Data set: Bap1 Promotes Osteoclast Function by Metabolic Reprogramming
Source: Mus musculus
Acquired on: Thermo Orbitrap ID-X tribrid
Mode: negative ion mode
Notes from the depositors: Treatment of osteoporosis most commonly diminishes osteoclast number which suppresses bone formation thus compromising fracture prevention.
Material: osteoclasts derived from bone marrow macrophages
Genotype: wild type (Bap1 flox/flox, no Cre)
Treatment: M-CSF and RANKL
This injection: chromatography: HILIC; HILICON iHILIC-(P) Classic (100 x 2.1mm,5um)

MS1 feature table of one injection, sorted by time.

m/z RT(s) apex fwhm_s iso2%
84.009 358 4.2e3 10 -
430.242 358 3.2e3 19 -
178.018 358 2.6e3 10 -
133.051 358 2.0e3 30 -
203.056 358 1.5e3 14 -
261.073 360 1.0e4 9 -
331.199 360 6.2e3 10 -
151.018 360 4.8e3 7 -
213.017 360 4.0e3 9 -
261.064 360 3.6e3 9 -
214.045 360 2.9e3 9 -
110.036 360 2.6e3 42 -
108.020 360 2.5e3 9 -
104.035 360 2.0e3 7 -
130.087 362 3.2e4 14 -
114.020 362 8.5e3 9 -
245.087 362 6.8e3 9 -
156.946 362 4.1e3 35 -
336.167 362 4.1e3 10 -
485.286 362 3.7e3 9 -
150.056 362 2.7e3 58 -
243.099 362 2.6e3 7 -
412.257 362 2.0e3 11 -
389.133 363 3.4e4 7 -
247.094 363 2.9e4 12 -
568.313 363 1.5e4 11 -
568.307 363 1.3e4 11 -
308.162 363 1.0e4 9 -
409.210 363 1.0e4 7 -
73.030 363 8.0e3 30 -
409.232 363 4.6e3 17 -
630.325 363 4.4e3 11 -
594.291 363 3.8e3 11 -
107.025 363 3.0e3 31 -
185.057 363 2.8e3 7 -
99.009 363 2.6e3 12 -
203.068 363 2.6e3 10 -
313.188 363 2.5e3 7 -
793.177 365 6.4e3 9 -
402.165 365 5.9e3 7 -
167.997 365 5.9e3 11 -
174.045 365 5.4e3 7 -
117.022 365 2.7e3 7 -
131.054 365 2.0e3 12 -
132.020 365 1.7e3 10 -
73.679 365 1.7e3 7 -
795.145 367 3.0e4 9 -
540.052 367 2.7e4 9 -
795.132 367 2.6e4 9 -
154.012 367 1.8e4 14 -
73.568 367 1.4e4 11 -
131.035 367 1.3e4 14 -
113.036 367 1.3e4 9 -
115.004 367 1.3e4 12 -
287.050 367 1.1e4 11 -
73.568 367 7.6e3 11 -
196.073 367 2.8e3 11 -
808.177 369 1.8e4 7 -
167.044 369 1.2e4 12 -
808.163 369 1.2e4 9 -
273.039 369 8.9e3 9 -
146.059 369 8.1e3 9 -
132.035 369 6.3e3 12 -
541.054 369 5.6e3 7 -
160.062 369 5.1e3 12 -
146.028 369 4.1e3 18 -
73.567 369 3.9e3 12 -
224.023 369 3.9e3 9 -
73.679 369 2.9e3 7 -
249.985 369 2.7e3 11 -
100.004 369 2.1e3 29 -
154.027 370 1.9e4 5 -
272.054 370 1.1e4 11 -
487.178 370 9.6e3 12 -
625.346 370 5.4e3 11 -
300.081 370 5.2e3 9 -
175.025 370 3.7e3 14 -
343.125 370 2.4e3 11 -
329.195 370 1.9e3 9 -
474.147 372 3.5e4 11 -
304.115 372 2.5e4 11 -
121.041 372 2.1e4 11 -
401.130 372 9.0e3 11 -
132.027 372 6.7e3 9 -
384.115 372 6.3e3 11 -
625.338 372 3.5e3 11 -
607.814 372 2.2e3 7 -
443.263 372 2.1e3 12 -
414.235 372 2.0e3 16 -
154.027 374 2.9e4 7 -
365.135 374 1.6e4 9 -
125.900 374 1.1e4 44 -
532.132 374 6.2e3 9 -
125.036 374 4.1e3 56 -
141.021 374 3.3e3 21 -
133.041 374 3.0e3 25 -
215.067 374 2.9e3 9 -
269.138 374 2.9e3 11 -
287.173 374 2.8e3 9 -
149.047 374 2.6e3 25 -
377.086 374 2.5e3 9 -
301.189 374 2.5e3 11 -
257.240 374 2.2e3 35 -
244.131 374 2.0e3 9 -
168.050 374 1.6e3 21 -
103.015 374 1.6e3 34 -
122.036 374 1.5e3 30 -
123.902 376 2.7e4 13 -
98.025 376 2.6e4 11 -
166.029 376 2.4e4 11 -
102.056 376 1.9e4 12 -
96.978 376 1.2e4 18 -
404.104 376 9.8e3 9 -
250.039 376 9.3e3 9 -
371.205 376 3.1e3 11 -
120.067 376 2.6e3 62 -
198.954 376 2.4e3 21 -
126.056 376 2.0e3 20 -
191.056 376 2.0e3 16 -
140.046 376 1.9e3 20 -
172.063 376 1.9e3 29 -
173.045 376 1.9e3 21 -
103.999 376 1.8e3 18 -
186.041 376 1.7e3 9 -
169.062 376 1.6e3 27 -
138.987 376 1.6e3 25 -
132.013 376 1.6e3 21 -
277.129 376 1.5e3 27 -
306.050 378 3.3e4 9 -
217.083 378 3.0e4 9 -
78.959 378 2.5e4 9 -
117.020 378 2.2e4 12 -
358.210 378 8.9e3 12 -
172.958 378 7.2e3 23 -
156.946 378 5.1e3 14 -
82.030 378 5.1e3 44 -
665.142 378 4.2e3 7 -
343.199 378 4.0e3 9 -
403.195 378 3.6e3 9 -
155.046 378 3.4e3 23 -
166.014 378 2.7e3 7 -
325.184 378 2.2e3 18 -
111.009 378 1.9e3 14 -
117.929 378 1.9e3 13 -
153.030 378 1.8e3 25 -
199.134 378 1.5e3 23 -
182.059 379 2.6e4 14 -
233.078 379 1.3e4 13 -
229.083 379 6.6e3 13 -
122.985 379 3.4e3 13 -
239.140 379 2.8e3 53 -
116.960 379 2.5e3 36 -
213.186 379 2.3e3 45 -
138.020 379 2.3e3 14 -
214.833 379 2.0e3 36 -
162.031 379 1.9e3 18 -
148.061 379 1.7e3 25 -
152.002 379 1.7e3 7 -
647.064 381 3.3e4 9 -
130.087 381 3.3e4 23 -
99.020 381 2.0e4 12 -
76.970 381 1.9e4 16 -
111.020 381 1.6e4 18 -
343.091 381 1.5e4 9 -
96.977 381 1.2e4 5 -
506.094 381 9.9e3 7 -
264.109 381 8.7e3 9 -
242.080 381 7.9e3 14 -
168.043 381 6.4e3 13 -
225.065 381 6.3e3 11 -
68.014 381 6.2e3 23 -
161.011 381 4.9e3 7 -
95.962 381 4.5e3 11 -
269.213 381 4.1e3 42 -
207.015 381 4.0e3 11 -
280.023 381 3.9e3 9 -
228.064 381 3.8e3 11 -
402.236 381 3.8e3 12 -
126.031 381 3.7e3 34 -
80.757 381 3.3e3 11 -
456.065 381 3.2e3 7 -
80.758 381 3.1e3 9 -
193.035 381 3.1e3 14 -
167.058 381 2.9e3 34 -
177.040 381 2.4e3 25 -
133.052 381 2.3e3 27 -
88.988 381 2.1e3 23 -
101.061 381 2.0e3 39 -
174.986 381 1.8e3 13 -
157.052 381 1.8e3 27 -
238.109 381 1.8e3 27 -
144.057 381 1.6e3 47 -
323.024 383 4.1e4 11 -
83.025 383 3.0e4 63 -
123.902 383 2.8e4 20 -
321.130 383 2.0e4 9 -
300.049 383 1.8e4 13 -
345.010 383 1.5e4 9 -
129.019 383 1.4e4 13 -
401.005 383 1.2e4 9 -
